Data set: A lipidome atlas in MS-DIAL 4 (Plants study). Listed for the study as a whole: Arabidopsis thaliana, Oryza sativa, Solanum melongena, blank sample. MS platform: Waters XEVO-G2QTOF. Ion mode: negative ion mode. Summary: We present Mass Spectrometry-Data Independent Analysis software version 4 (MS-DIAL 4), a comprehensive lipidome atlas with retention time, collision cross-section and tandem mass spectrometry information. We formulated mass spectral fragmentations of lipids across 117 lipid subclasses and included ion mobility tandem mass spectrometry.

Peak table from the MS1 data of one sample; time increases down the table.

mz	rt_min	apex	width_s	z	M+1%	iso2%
313.9697	13.49	3.6e2	8	-	-	-
261.8936	13.49	3.3e2	3	-	-	-
150.0688	13.49	3.0e2	3	-	-	-
303.9412	13.49	2.8e2	1	-	-	-
341.0439	13.50	4.8e2	1	-	-	-
257.8204	13.50	2.9e2	3	-	-	-
145.9296	13.50	2.4e2	2	-	-	-
221.8445	13.51	5.4e2	5	-	-	-
125.8735	13.51	3.4e2	2	-	-	-
123.0557	13.51	2.5e2	2	-	-	-
299.0091	13.52	3.2e2	5	-	-	-
180.9746	13.52	2.6e2	2	-	-	-
127.8701	13.52	2.5e2	2	-	-	-
110.0389	13.53	3.9e2	2	-	-	-
341.0496	13.53	3.1e2	1	-	-	-
144.8844	13.53	2.6e2	2	-	-	-
255.8232	13.54	3.1e2	5	-	-	-
184.9549	13.55	2.4e2	2	-	-	-
160.8452	13.56	3.8e2	3	-	-	-
207.8376	13.56	3.2e2	2	-	-	-
324.7144	13.56	2.6e2	2	-	-	-
122.0347	13.56	3.0e2	1	-	-	-
249.9783	13.56	3.0e2	6	-	-	-
239.9038	13.56	2.8e2	3	-	-	-
221.8430	13.56	5.2e2	2	-	-	-
124.0487	13.56	5.0e2	2	-	-	-
137.0111	13.56	2.4e2	2	-	-	-
134.8662	13.57	2.6e2	2	-	-	-
136.0522	13.58	3.9e2	4	-	-	-
146.9400	13.58	3.4e2	11	-	-	-
125.8734	13.58	3.2e2	10	-	-	-
187.8600	13.59	5.8e2	10	-	-	-
123.0574	13.59	2.9e2	3	-	-	-
210.9501	13.60	6.9e2	5	-	-	-
178.9777	13.60	6.7e2	9	-	-	-
144.8794	13.60	3.6e2	3	-	-	-
303.9380	13.61	4.1e2	3	-	-	-
174.9558	13.61	3.4e2	8	-	-	-
142.8826	13.62	4.5e2	6	-	-	-
221.8400	13.62	4.8e2	3	-	-	-
110.0335	13.62	2.6e2	2	-	-	-
197.8056	13.63	2.9e2	3	-	-	-
125.8754	13.63	2.7e2	3	-	-	-
229.8740	13.63	4.0e2	2	-	-	-
322.7153	13.63	3.5e2	7	-	-	-
134.8651	13.63	3.3e2	4	-	-	-
180.9230	13.64	3.4e2	2	-	-	-
306.9387	13.64	2.5e2	2	-	-	-
341.0512	13.65	4.5e2	3	-	-	-
261.8930	13.65	2.8e2	2	-	-	-
160.8429	13.65	4.2e2	6	-	-	-
189.8636	13.66	4.5e2	2	-	-	-
137.0060	13.66	4.1e2	2	-	-	-
320.7144	13.66	4.1e2	2	-	-	-
205.8411	13.66	2.8e2	3	-	-	-
135.9037	13.66	2.6e2	2	-	-	-
187.8634	13.67	5.5e2	8	-	-	-
136.0514	13.67	3.0e2	2	-	-	-
210.9477	13.68	6.9e2	2	-	-	-
182.9235	13.68	2.5e2	3	-	-	-
215.8681	13.69	2.7e2	3	-	-	-
158.9786	13.69	2.7e2	2	-	-	-
221.8429	13.69	5.9e2	5	-	-	-
134.0362	13.69	3.1e2	4	-	-	-
174.9555	13.69	3.1e2	4	-	-	-
239.9063	13.69	3.6e2	3	-	-	-
299.0024	13.69	3.0e2	2	-	-	-
207.8376	13.69	2.8e2	4	-	-	-
180.9200	13.70	3.7e2	2	-	-	-
257.8194	13.70	3.0e2	9	-	-	-
160.8413	13.71	4.4e2	4	-	-	-
178.9791	13.71	6.3e2	14	-	-	-
137.0090	13.71	2.6e2	3	-	-	-
235.9254	13.71	2.5e2	2	-	-	-
162.8390	13.72	5.0e2	9	-	-	-
148.0513	13.72	2.4e2	3	-	-	-
229.8765	13.72	3.5e2	1	-	-	-
146.9664	13.72	3.0e2	4	-	-	-
324.7126	13.73	2.8e2	8	-	-	-
197.8080	13.73	2.6e2	2	-	-	-
110.0376	13.74	2.7e2	2	-	-	-
210.9506	13.74	5.5e2	10	-	-	-
256.9540	13.74	4.8e2	3	-	-	-
263.8878	13.74	3.6e2	4	-	-	-
164.8358	13.74	2.6e2	1	-	-	-
150.0675	13.74	2.4e2	2	-	-	-
299.0044	13.75	3.2e2	3	-	-	-
144.9240	13.75	3.7e2	2	-	-	-
146.9381	13.76	4.1e2	5	-	-	-
190.9272	13.76	3.0e2	3	-	-	-
189.8632	13.76	3.0e2	2	-	-	-
205.8388	13.77	2.8e2	3	-	-	-
189.8581	13.78	4.6e2	9	-	-	-
174.9549	13.78	3.9e2	4	-	-	-
106.0377	13.78	2.7e2	5	-	-	-
125.8733	13.79	4.0e2	3	-	-	-
255.8236	13.79	3.7e2	8	-	-	-
231.9286	13.79	3.1e2	3	-	-	-
107.0276	13.79	3.0e2	2	-	-	-
182.8376	13.80	4.2e2	1	-	-	-
322.7209	13.80	3.7e2	2	-	-	-
146.9650	13.80	3.7e2	4	-	-	-
124.0521	13.80	3.7e2	7	-	-	-
239.9050	13.80	3.3e2	3	-	-	-
299.0004	13.81	2.8e2	2	-	-	-
136.0513	13.81	2.6e2	11	-	-	-
221.8410	13.82	4.9e2	2	-	-	-
144.8814	13.82	4.6e2	10	-	-	-
145.9305	13.83	2.6e2	5	-	-	-
255.8210	13.84	3.6e2	3	-	-	-
322.7184	13.85	5.1e2	2	-	-	-
106.0419	13.85	3.5e2	3	-	-	-
125.8728	13.85	3.4e2	3	-	-	-
322.7142	13.86	4.5e2	4	-	-	-
229.8727	13.86	3.8e2	2	-	-	-
187.8598	13.87	5.5e2	4	-	-	-
303.9424	13.87	4.0e2	6	-	-	-
249.9804	13.87	2.7e2	4	-	-	-
306.9388	13.87	3.9e2	2	-	-	-
219.8440	13.88	6.2e2	2	-	-	-
205.8424	13.88	3.0e2	5	-	-	-
137.0111	13.88	2.9e2	4	-	-	-
127.8726	13.88	2.4e2	2	-	-	-
142.8820	13.88	4.3e2	8	-	-	-
257.8195	13.88	5.5e2	3	-	-	-
144.9261	13.88	2.7e2	2	-	-	-
207.8373	13.88	2.5e2	3	-	-	-
125.0360	13.89	4.3e2	2	-	-	-
146.9367	13.89	4.1e2	3	-	-	-
320.7189	13.90	4.1e2	6	-	-	-
110.0384	13.90	3.9e2	6	-	-	-
261.8943	13.90	3.6e2	3	-	-	-
160.8428	13.90	4.8e2	3	-	-	-
299.0002	13.90	3.7e2	2	-	-	-
239.9062	13.91	3.4e2	2	-	-	-
190.9289	13.91	2.5e2	2	-	-	-
197.8061	13.91	2.4e2	2	-	-	-
160.8390	13.91	5.1e2	4	-	-	-
341.0533	13.91	4.0e2	2	-	-	-
106.0452	13.91	3.5e2	2	-	-	-
221.8425	13.92	5.9e2	7	-	-	-
158.9760	13.92	5.5e2	4	-	-	-
303.9424	13.92	4.0e2	6	-	-	-
210.9513	13.92	3.8e2	2	-	-	-
207.8338	13.92	3.4e2	1	-	-	-
102.9456	13.92	3.4e2	3	-	-	-
145.9305	13.92	3.0e2	7	-	-	-
144.9206	13.93	2.9e2	4	-	-	-
100.9314	13.93	5.9e2	4	-	-	-
189.8593	13.93	3.4e2	3	-	-	-
259.8187	13.93	3.3e2	3	-	-	-
257.8199	13.94	5.8e2	3	-	-	-
224.9008	13.94	2.7e2	2	-	-	-
313.9709	13.94	2.4e2	2	-	-	-
178.9769	13.94	5.0e2	3	-	-	-
263.8938	13.94	2.7e2	2	-	-	-
134.0349	13.95	3.4e2	2	-	-	-
125.8742	13.95	3.0e2	4	-	-	-
123.0578	13.95	3.8e2	6	-	-	-
146.9376	13.95	3.0e2	3	-	-	-
199.8047	13.95	2.7e2	2	-	-	-
102.9501	13.96	2.6e2	2	-	-	-
322.7153	13.96	3.7e2	4	-	-	-
136.0512	13.96	3.0e2	3	-	-	-
160.8415	13.97	4.8e2	2	-	-	-
124.0520	13.97	3.7e2	3	-	-	-
162.8392	13.98	4.1e2	9	-	-	-
249.9770	13.98	3.3e2	3	-	-	-
174.9537	13.98	2.4e2	2	-	-	-
205.8403	13.99	3.1e2	3	-	-	-
313.9633	13.99	2.5e2	2	-	-	-
146.9634	13.99	2.6e2	2	-	-	-
255.8228	14.00	4.2e2	4	-	-	-
229.8725	14.00	2.7e2	4	-	-	-
256.9551	14.00	7.9e2	2	-	-	-
144.8792	14.00	4.2e2	1	-	-	-
162.8378	14.01	4.4e2	3	-	-	-
320.7188	14.01	3.3e2	7	-	-	-
207.8370	14.01	3.0e2	6	-	-	-
146.9689	14.01	3.0e2	2	-	-	-
127.8683	14.01	2.6e2	3	-	-	-
341.0485	14.01	5.1e2	4	-	-	-
322.7187	14.01	4.2e2	3	-	-	-
144.9234	14.02	4.6e2	3	-	-	-
263.8913	14.02	5.2e2	2	-	-	-
146.9388	14.03	3.3e2	3	-	-	-
187.8606	14.03	4.8e2	6	-	-	-
299.0061	14.04	3.2e2	3	-	-	-
189.8608	14.04	4.2e2	2	-	-	-
210.9497	14.05	5.8e2	6	-	-	-
255.8238	14.05	6.1e2	3	-	-	-
215.8654	14.05	2.6e2	2	-	-	-
134.0368	14.06	4.0e2	4	-	-	-
162.8406	14.06	3.4e2	3	-	-	-
134.0330	14.06	3.4e2	2	-	-	-
228.9593	14.06	3.3e2	1	-	-	-
206.9718	14.07	7.2e2	7	-	-	-
221.8459	14.07	5.7e2	4	-	-	-
261.8972	14.08	4.1e2	3	-	-	-
125.8769	14.08	4.0e2	2	-	-	-
